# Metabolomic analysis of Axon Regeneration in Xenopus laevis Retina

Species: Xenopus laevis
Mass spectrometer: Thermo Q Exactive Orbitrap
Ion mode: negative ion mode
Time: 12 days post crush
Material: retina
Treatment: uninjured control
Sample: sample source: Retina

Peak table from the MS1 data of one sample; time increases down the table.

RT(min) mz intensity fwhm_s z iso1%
11.02 272.9318 3.6e3 6 - -
11.06 158.8458 8.4e3 12 - -
11.09 91.0024 5.8e4 6 - -
11.11 174.9554 3.3e4 14 - -
11.11 172.0872 2.6e4 4 - -
11.11 134.8638 1.4e4 4 - -
11.11 119.0338 1.3e4 4 - -
11.11 134.8650 1.1e4 4 - -
11.11 248.9604 8.5e3 8 - -
11.11 136.8621 7.2e3 7 - -
11.11 262.9762 3.1e3 17 - -
11.18 82.9706 6.6e3 7 - -
11.20 172.0873 4.4e4 3 - -
11.20 208.0643 3.0e4 3 - -
11.20 132.8668 2.6e4 8 - -
11.20 119.0339 2.0e4 4 - -
11.20 102.9556 2.0e4 5 - -
11.20 127.0002 1.5e4 4 - -
11.20 210.0613 1.0e4 4 - -
11.20 421.2270 8.8e3 19 - -
11.20 218.0932 7.7e3 13 - -
11.20 235.0835 7.3e3 7 - -
11.20 248.9604 6.1e3 4 - -
11.27 172.0873 3.9e4 4 - -
11.27 119.0339 3.0e4 4 - -
11.27 132.8668 2.9e4 4 - -
11.27 208.0643 2.4e4 4 - -
11.27 180.9724 1.9e4 4 - -
11.27 127.0002 1.5e4 4 - -
11.27 210.0613 8.7e3 4 - -
11.27 248.9605 6.6e3 4 - -
11.39 197.8073 1.1e4 3 - -
11.44 132.8668 5.4e4 3 - -
11.44 174.9554 3.8e4 7 1 4
11.44 134.8638 3.3e4 4 - -
11.44 127.0002 2.0e4 4 - -
11.44 421.2270 8.7e3 5 - -
11.44 262.9762 4.5e3 6 - -
11.46 195.8106 1.4e4 7 - -
11.46 105.9592 7.0e3 10 - -
11.48 105.0181 3.1e4 4 - -
11.48 208.9342 2.2e4 5 - -
11.48 158.8459 2.1e4 7 - -
11.48 119.0339 1.7e4 5 - -
11.48 102.9556 1.0e4 7 - -
11.48 170.9435 6.7e3 7 - -
11.48 202.9870 5.2e3 6 - -
11.48 158.9777 4.2e3 18 - -
11.48 248.8871 4.0e3 6 - -
11.48 238.9317 3.3e3 23 - -
11.49 180.9724 2.3e4 8 - -
11.56 134.8638 2.8e4 5 - -
11.58 82.9706 2.2e4 3 - -
11.58 119.0339 1.6e4 5 - -
11.58 84.9499 1.1e4 3 - -
11.58 107.9927 5.4e3 5 - -
11.58 89.0231 4.6e3 6 - -
11.60 82.9529 3.8e4 4 - -
11.60 174.9554 2.0e4 5 - -
11.60 180.9724 1.9e4 4 - -
11.60 190.9279 1.7e4 4 - -
11.60 188.9712 1.1e4 8 - -
11.60 248.9605 9.4e3 6 - -
11.60 128.9585 8.0e3 5 - -
11.60 92.9268 5.8e3 3 - -
11.60 170.9435 5.6e3 12 - -
11.60 105.9593 5.4e3 4 - -
11.61 158.8459 3.2e4 4 - -
11.61 195.8103 2.3e4 5 - -
11.61 140.9851 5.0e3 13 - -
11.67 208.9342 4.6e4 6 - -
11.67 161.8415 4.4e4 6 - -
11.67 159.8444 3.8e4 4 - -
11.67 136.8621 2.7e4 10 - -
11.67 187.8604 2.4e4 6 - -
11.67 210.9313 1.8e4 6 - -
11.67 189.8575 1.4e4 7 - -
11.67 170.8325 1.0e4 17 - -
11.67 256.9195 8.1e3 13 - -
11.67 172.8295 6.7e3 7 - -
11.67 286.9123 5.7e3 14 - -
11.67 135.9700 5.3e3 13 - -
11.67 186.8636 5.1e3 9 - -
11.67 160.8376 4.4e3 10 - -
11.67 167.9309 4.2e3 13 - -
11.67 146.9650 4.0e3 8 - -
11.67 132.9533 3.8e3 8 - -
11.67 235.9535 3.7e3 14 - -
11.67 209.9338 3.6e3 20 - -
11.67 154.8977 3.5e3 7 - -
11.67 152.8828 3.3e3 15 - -
11.67 169.8732 3.3e3 9 - -
11.67 160.9146 3.2e3 9 - -
11.67 142.9089 3.2e3 18 - -
11.67 188.8607 3.1e3 20 - -
11.67 116.9274 3.1e3 13 - -
11.70 82.9529 4.7e4 3 - -
11.70 105.0182 3.5e4 4 - -
11.70 80.9736 3.4e4 4 - -
11.70 82.9706 1.2e4 4 - -
11.70 164.9265 8.6e3 9 - -
11.70 92.0058 8.5e3 4 - -
11.70 92.9268 5.3e3 5 - -
11.72 134.8650 4.0e4 10 - -
11.72 257.8193 2.0e4 7 - -
11.72 255.8222 2.0e4 4 - -
11.74 259.8164 6.5e3 5 - -
11.77 187.8605 4.6e4 4 - -
11.77 170.8701 3.9e4 7 - -
11.77 190.9279 3.5e4 5 - -
11.77 180.9724 3.1e4 4 - -
11.77 166.8324 3.1e4 4 - -
11.77 174.9554 2.9e4 4 - -
11.77 92.0058 2.9e4 4 - -
11.77 102.9557 2.6e4 4 - -
11.77 127.0002 2.2e4 4 - -
11.77 128.9586 1.8e4 4 - -
11.77 184.8859 1.8e4 12 - -
11.77 180.8990 1.6e4 4 - -
11.77 188.9712 1.4e4 4 - -
11.77 136.8610 1.1e4 10 - -
11.77 92.9268 9.7e3 8 - -
11.77 194.9882 8.3e3 4 - -
11.77 93.0067 7.9e3 9 - -
11.77 107.9927 7.6e3 4 - -
11.77 155.8733 7.5e3 10 - -
11.77 94.9239 6.6e3 7 - -
11.77 189.9310 6.5e3 7 - -
11.77 262.9763 6.1e3 4 - -
11.77 158.9902 5.4e3 10 - -
11.77 178.9424 4.0e3 9 - -
11.77 172.9406 3.3e3 8 - -
11.77 162.9117 3.0e3 22 - -
11.82 218.9595 8.6e3 9 - -
11.82 219.0965 3.2e3 9 - -
11.84 80.9736 3.1e4 7 - -
11.84 84.9499 3.0e4 3 - -
11.84 136.8621 2.8e4 4 - -
11.84 204.9437 2.6e4 7 - -
11.84 190.9279 2.4e4 4 - -
11.84 255.8221 2.4e4 4 - -
11.84 257.8193 2.4e4 4 - -
11.84 201.8016 2.2e4 6 - -
11.84 174.9554 1.8e4 4 - -
11.84 127.0002 1.8e4 4 - -
11.84 128.9585 1.3e4 4 - -
11.84 180.8990 1.3e4 5 - -
11.84 188.9712 1.1e4 4 - -
11.84 136.8609 1.0e4 4 - -
11.84 259.8164 7.8e3 5 - -
11.84 221.8521 7.4e3 4 - -
11.84 219.8550 7.0e3 4 - -
11.84 257.0529 6.8e3 9 - -
11.84 191.8545 6.4e3 7 - -
11.84 236.0869 5.1e3 5 - -
11.84 200.1188 4.0e3 17 - -
11.84 157.8717 3.9e3 3 - -
11.88 187.8603 5.3e3 7 - -
11.95 84.9499 2.2e4 7 - -
11.95 94.9893 1.0e4 8 - -
11.96 255.8221 2.7e4 5 - -
11.96 257.8192 2.7e4 5 - -
11.96 193.8150 1.2e4 4 - -
11.96 180.9723 1.1e4 6 - -
11.96 286.0811 6.4e3 13 - -
11.96 140.9118 6.4e3 4 - -
11.96 167.9309 4.7e3 8 - -
11.96 159.8443 4.4e3 12 - -
11.96 142.9089 4.1e3 8 - -
11.96 190.8940 3.5e3 35 - -
11.96 105.9592 3.1e3 5 - -
12.00 89.0231 4.8e3 15 - -
12.02 190.9279 4.2e4 4 - -
12.02 189.8574 4.1e4 5 - -
12.02 82.9706 2.2e4 8 - -
12.02 92.0058 2.0e4 8 - -
12.02 128.9585 1.7e4 3 - -
12.02 186.8829 1.3e4 13 - -
12.02 207.8363 1.0e4 17 - -
12.02 209.0676 1.0e4 12 - -
12.02 126.8799 9.9e3 14 - -
12.02 158.9902 9.5e3 18 - -
12.02 212.9788 9.0e3 25 - -
12.02 170.9434 6.9e3 13 - -
12.02 92.9268 6.4e3 12 - -
12.02 129.9747 6.3e3 6 - -
12.02 248.8870 6.3e3 13 - -
12.02 244.9853 5.9e3 5 - -
12.02 119.9459 5.6e3 14 - -
12.02 344.9792 4.6e3 20 - -
12.02 242.9435 4.4e3 5 - -
12.02 211.0647 4.2e3 9 - -
12.02 158.9777 3.9e3 10 - -
12.02 188.9325 3.8e3 8 - -
12.02 202.9869 3.7e3 12 - -
12.02 144.9909 3.4e3 4 - -
12.05 160.9534 4.7e3 8 - -
12.05 94.9238 3.1e3 12 - -
12.07 119.0339 1.5e4 8 - -
12.07 107.9927 7.8e3 7 - -
12.07 105.0174 4.1e3 8 - -
12.07 236.0958 2.9e3 10 - -
12.10 170.8700 5.6e4 4 - -
12.10 204.9437 4.7e4 5 - -
12.10 84.9499 4.6e4 7 - -
12.10 218.0932 4.4e4 12 1 12
12.10 210.0613 3.9e4 9 - -
12.10 172.8671 3.6e4 5 - -
12.10 161.8416 3.1e4 4 - -
12.10 174.9553 3.0e4 4 - -
12.10 180.8990 2.9e4 5 - -
12.10 163.8387 2.8e4 4 - -
12.10 155.8732 2.3e4 6 - -
12.10 127.0002 2.2e4 4 - -
12.10 128.9585 2.2e4 5 - -
12.10 184.8859 2.2e4 10 - -
12.10 136.8609 1.9e4 4 - -
12.10 248.9605 1.8e4 4 - -
12.10 188.9711 1.6e4 5 - -
12.10 194.9147 1.4e4 6 - -
12.10 258.9160 1.3e4 5 - -
12.10 286.0811 1.3e4 9 - -
12.10 218.9594 1.2e4 13 - -
12.10 135.9700 1.2e4 5 - -
12.10 146.9377 1.1e4 12 - -
12.10 191.8545 1.1e4 4 - -
12.10 138.8591 9.7e3 12 - -
12.10 194.9881 8.7e3 12 - -
12.10 182.8960 8.5e3 12 - -
12.10 148.0064 8.4e3 5 - -
12.10 214.1346 8.1e3 6 - -
12.10 186.1030 7.6e3 15 - -
12.10 185.8651 7.3e3 5 - -
12.10 381.1603 7.3e3 5 - -
12.10 183.8477 6.7e3 5 - -
12.10 140.9851 6.7e3 6 - -
12.10 262.9762 6.7e3 9 - -
12.10 113.9878 6.6e3 4 - -
12.10 272.9318 6.3e3 12 - -
12.10 128.8770 6.0e3 10 - -
12.10 316.9480 5.7e3 12 - -
12.10 305.9634 5.7e3 9 - -
12.10 129.9747 5.7e3 8 - -
12.10 206.9441 5.3e3 10 - -
12.10 203.9467 5.0e3 10 - -
12.10 196.9118 5.0e3 12 - -
12.10 162.9020 4.8e3 5 - -
12.10 174.8642 4.7e3 8 - -
12.10 159.8778 4.7e3 9 - -
12.10 262.9028 4.5e3 13 - -
12.10 150.9406 4.4e3 7 - -
12.10 330.9638 4.2e3 10 - -
12.10 250.1116 4.2e3 6 - -
12.10 192.9283 4.0e3 10 - -
12.10 135.0748 3.9e3 8 - -
12.10 159.8685 3.9e3 13 - -
12.10 238.9315 3.7e3 13 - -
12.10 178.9423 3.6e3 8 - -
12.10 307.9609 3.3e3 13 - -
12.10 421.2269 3.3e3 9 - -
12.10 118.9297 3.2e3 8 - -
12.10 231.0708 2.9e3 10 - -
12.12 200.1188 6.6e3 10 - -
12.14 134.8638 4.3e4 4 - -
12.24 186.1030 6.5e3 3 - -
12.24 231.0708 3.9e3 3 - -
12.26 136.8621 5.6e4 4 - -
12.26 170.8701 5.3e4 4 - -
12.26 190.9279 5.3e4 4 - -
12.26 218.0932 4.9e4 4 1 13
12.26 105.0181 4.1e4 6 - -
12.26 204.9437 4.0e4 4 - -
12.26 84.9499 3.5e4 6 - -
12.26 166.8324 3.2e4 4 - -
12.26 172.8671 3.0e4 4 - -
12.26 180.9724 2.7e4 4 - -
12.26 180.8990 2.5e4 4 - -
12.26 127.0002 2.3e4 4 - -
12.26 163.8387 2.2e4 4 - -
12.26 174.9554 2.2e4 4 - -
12.26 184.8859 2.0e4 5 - -
12.26 136.8609 2.0e4 4 - -
12.26 155.8733 2.0e4 4 - -
12.26 201.8016 1.8e4 6 - -
12.26 128.9585 1.8e4 4 - -
12.26 194.9147 1.5e4 4 - -
12.26 248.9605 1.5e4 4 - -
12.26 257.8192 1.4e4 5 - -
12.26 286.0812 1.4e4 4 - -
12.26 119.0339 1.4e4 5 - -
12.26 186.8829 1.2e4 5 - -
12.26 146.9377 1.1e4 5 - -
12.26 255.8221 1.1e4 5 - -
12.26 191.8545 1.1e4 5 - -
12.26 188.9712 1.1e4 5 - -
12.26 218.9594 9.6e3 5 - -
12.26 214.1346 9.6e3 5 - -
12.26 193.8150 9.0e3 5 - -
12.26 258.9160 9.0e3 4 - -
12.26 194.9881 8.7e3 4 - -
12.26 129.9748 8.5e3 4 - -
12.26 126.8799 8.4e3 5 - -
12.26 157.8717 8.3e3 4 - -
12.26 102.9556 8.0e3 4 - -
12.26 148.0065 8.0e3 4 - -
12.26 182.8960 7.6e3 5 - -
12.26 200.1188 7.0e3 5 - -
12.26 123.9010 6.8e3 5 - -
12.26 381.1603 6.6e3 5 - -
12.26 221.8521 6.4e3 5 - -
12.26 219.8550 6.0e3 7 - -
12.26 128.8770 6.0e3 4 - -
12.26 105.9592 5.8e3 4 - -
12.26 272.9318 5.4e3 5 - -
12.26 209.8334 5.3e3 5 - -
12.26 206.0124 4.8e3 4 - -
12.26 316.9481 4.6e3 7 - -
12.26 305.9635 4.6e3 4 - -
12.26 93.0067 4.4e3 7 - -
12.26 162.9021 4.2e3 5 - -
12.26 157.8702 4.0e3 4 - -
12.26 150.9407 3.8e3 5 - -
12.26 173.0843 3.7e3 5 - -
12.26 146.9650 3.6e3 5 - -
12.26 142.9088 3.6e3 4 - -
12.26 238.9315 3.4e3 4 - -
12.26 159.8686 3.4e3 4 - -
12.26 124.0063 3.4e3 5 - -
12.26 284.0809 3.3e3 4 - -
12.26 206.9441 3.1e3 4 - -
12.26 262.9028 3.0e3 7 - -
12.26 208.8264 2.9e3 5 - -
12.38 134.8650 4.9e4 3 - -
12.38 158.8459 3.6e4 4 - -
12.38 136.8621 2.9e4 4 - -
12.38 170.8701 2.3e4 4 - -
12.38 180.8990 1.3e4 4 - -
12.38 127.0002 1.1e4 4 - -
12.38 193.8150 1.1e4 5 - -
12.38 184.8859 9.8e3 6 - -
12.38 136.8609 9.7e3 4 - -
12.38 248.9605 9.0e3 4 - -
12.38 214.1346 6.4e3 4 - -
12.38 157.8717 5.6e3 3 - -
12.45 82.9706 3.2e4 4 - -
12.45 107.9926 1.2e4 4 - -
12.45 94.9893 9.0e3 10 - -
12.45 105.9592 4.7e3 6 - -
12.47 134.8649 5.3e4 3 - -
12.47 182.8960 5.5e3 8 - -
12.47 206.0125 3.2e3 19 - -
12.49 170.8701 5.8e4 6 - -
12.49 204.9436 5.7e4 5 1 4
12.49 172.8671 4.1e4 5 - -
12.49 180.9724 4.1e4 5 - -
12.49 127.0002 3.5e4 4 - -
12.49 180.8990 3.5e4 6 - -
12.49 128.9585 3.2e4 5 - -
12.49 184.8858 2.9e4 6 - -
12.49 119.0339 2.8e4 6 - -
12.49 136.8609 2.4e4 6 - -
12.49 248.9605 2.2e4 5 - -
12.49 174.9553 2.2e4 7 - -
12.49 186.8829 2.0e4 4 - -
12.49 155.8732 2.0e4 5 - -
12.49 194.9148 2.0e4 4 - -
12.49 205.8392 1.9e4 6 - -
12.49 207.8363 1.7e4 6 - -
12.49 255.8221 1.5e4 7 - -
12.49 218.9594 1.5e4 7 - -
12.49 191.8545 1.5e4 4 - -
12.49 257.8192 1.5e4 7 - -
12.49 188.9712 1.4e4 7 - -
12.49 126.8799 1.3e4 4 - -
12.49 219.8550 1.3e4 5 - -
12.49 194.9882 1.3e4 5 - -
12.49 135.9700 1.2e4 5 - -
12.49 146.9377 1.1e4 4 - -
12.49 381.1602 1.1e4 4 1 21
12.49 258.9159 1.1e4 7 - -
12.49 138.8591 1.1e4 5 - -
12.49 221.8521 1.0e4 5 - -
12.49 186.1030 9.9e3 5 - -
12.49 129.9747 9.7e3 4 - -
12.49 148.0064 9.5e3 5 - -
12.49 214.1346 9.2e3 5 - -
12.49 89.0231 9.1e3 9 - -
12.49 200.1189 9.0e3 5 - -
12.49 157.8717 8.6e3 6 - -
12.49 189.9310 8.2e3 7 - -
12.49 272.9317 8.0e3 7 - -
12.49 170.9434 8.0e3 8 - -
12.49 316.9480 7.9e3 6 - -
12.49 185.8651 7.4e3 7 - -
12.49 248.8870 7.4e3 12 - -
12.49 128.8770 7.3e3 7 - -
12.49 228.9939 6.9e3 6 - -
12.49 92.9268 6.1e3 8 - -
12.49 174.8642 6.1e3 4 - -
12.49 159.8778 5.7e3 4 - -
